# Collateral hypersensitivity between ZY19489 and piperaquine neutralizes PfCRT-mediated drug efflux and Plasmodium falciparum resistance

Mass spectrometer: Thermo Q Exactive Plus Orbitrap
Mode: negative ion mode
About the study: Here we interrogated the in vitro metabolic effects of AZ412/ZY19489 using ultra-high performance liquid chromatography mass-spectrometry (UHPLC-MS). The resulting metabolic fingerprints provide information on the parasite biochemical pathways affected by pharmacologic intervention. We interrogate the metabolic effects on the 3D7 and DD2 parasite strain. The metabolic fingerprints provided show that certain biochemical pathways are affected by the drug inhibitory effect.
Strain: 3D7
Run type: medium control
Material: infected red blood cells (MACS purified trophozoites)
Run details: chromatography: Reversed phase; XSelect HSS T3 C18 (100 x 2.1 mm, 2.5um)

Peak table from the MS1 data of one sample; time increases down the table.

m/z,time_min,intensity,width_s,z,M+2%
451.319,20.27,2.3e5,13,1,-
338.272,20.27,2.2e5,9,-,-
294.209,20.27,2.2e5,6,-,-
329.282,20.27,1.6e5,13,-,-
411.361,20.27,8.3e4,7,-,-
434.293,20.27,7.3e4,7,-,-
359.249,20.27,6.1e4,12,-,-
321.220,20.27,5.9e4,13,-,-
349.192,20.28,1.5e5,7,-,-
378.267,20.28,1.3e5,6,-,-
455.423,20.28,1.2e5,10,-,-
385.264,20.28,7.3e4,11,-,-
294.245,20.28,6.9e4,4,-,-
453.299,20.29,2.8e5,7,1,-
296.224,20.29,2.6e5,15,1,-
439.356,20.29,2.4e5,8,1,-
429.254,20.29,1.6e5,7,1,31
421.249,20.29,9.2e4,11,-,-
556.471,20.29,6.1e4,11,-,-
464.303,20.30,4.3e5,6,1,-
484.377,20.30,3.6e5,5,1,-
429.298,20.30,3.3e5,20,1,16
445.322,20.30,1.8e5,6,1,-
482.362,20.30,1.4e5,6,-,-
306.185,20.30,8.1e4,5,-,-
315.186,20.30,7.4e4,6,-,-
508.413,20.30,7.4e4,5,-,-
496.414,20.30,7.3e4,8,-,-
336.196,20.30,5.6e4,9,-,-
386.293,20.30,5.5e4,6,-,-
380.246,20.31,4.4e5,5,1,-
332.201,20.31,4.2e5,5,1,34
460.333,20.31,3.1e5,6,1,32
413.105,20.31,3.0e5,5,1,-
465.371,20.31,2.6e5,5,1,-
422.293,20.31,1.8e5,8,-,-
440.259,20.31,1.4e5,9,1,39
449.082,20.31,1.3e5,4,-,-
473.126,20.31,8.5e4,4,-,-
360.277,20.31,6.4e4,9,-,-
401.282,20.31,5.8e4,58,-,-
491.291,20.31,5.7e4,11,-,-
343.298,20.31,5.5e4,6,-,-
405.254,20.32,4.7e5,7,1,28
412.272,20.32,3.0e5,8,1,-
388.228,20.32,1.8e5,12,-,-
405.277,20.32,1.7e5,27,-,-
390.244,20.32,1.2e5,16,-,-
390.267,20.32,8.8e4,8,-,-
419.270,20.32,8.0e4,51,-,-
414.243,20.32,7.1e4,8,-,-
467.387,20.32,6.1e4,17,-,-
390.225,20.32,5.8e4,4,-,-
358.198,20.32,5.5e4,2,-,-
277.229,20.33,1.3e5,5,-,-
473.280,20.33,8.8e4,13,-,-
359.272,20.33,8.5e4,8,-,-
341.319,20.33,6.9e4,18,-,-
350.254,20.33,6.6e4,27,-,-
446.293,20.33,6.1e4,6,-,-
435.288,20.34,5.1e5,8,1,-
408.277,20.34,3.1e5,8,1,-
347.248,20.34,9.8e4,10,-,-
351.239,20.34,6.4e4,15,-,-
336.219,20.34,5.5e4,18,-,-
302.190,20.35,5.5e5,5,1,35
266.213,20.35,5.4e5,6,1,-
345.233,20.35,3.5e5,5,1,33
426.243,20.35,1.2e5,12,-,-
380.293,20.35,1.0e5,7,-,-
406.322,20.35,7.3e4,4,-,-
379.256,20.35,6.8e4,7,-,-
533.434,20.35,5.9e4,2,-,-
430.366,20.36,3.9e5,5,1,-
371.257,20.36,3.2e5,9,-,-
373.264,20.36,2.6e5,7,1,19
459.301,20.36,2.2e5,8,1,-
537.429,20.36,2.1e5,4,1,-
347.212,20.36,1.7e5,6,-,-
334.288,20.36,1.5e5,6,-,-
255.209,20.36,1.3e5,9,-,-
485.280,20.36,1.0e5,6,-,-
424.272,20.36,1.0e5,15,-,-
362.260,20.36,6.0e4,6,-,-
401.304,20.37,5.2e5,8,1,-
376.233,20.37,2.2e5,5,-,-
309.256,20.37,2.1e5,5,-,-
430.330,20.37,1.7e5,19,-,-
386.304,20.37,1.2e5,9,-,-
509.361,20.37,1.2e5,25,-,-
375.237,20.37,1.0e5,4,-,-
383.329,20.37,9.7e4,5,-,-
401.267,20.37,8.0e4,6,-,-
426.324,20.37,7.5e4,6,-,-
439.275,20.38,6.0e5,5,1,30
359.257,20.38,5.7e5,7,1,-
272.224,20.38,2.0e5,5,-,-
348.196,20.38,1.1e5,7,-,-
308.201,20.38,9.8e4,5,-,-
624.498,20.38,6.5e4,2,-,-
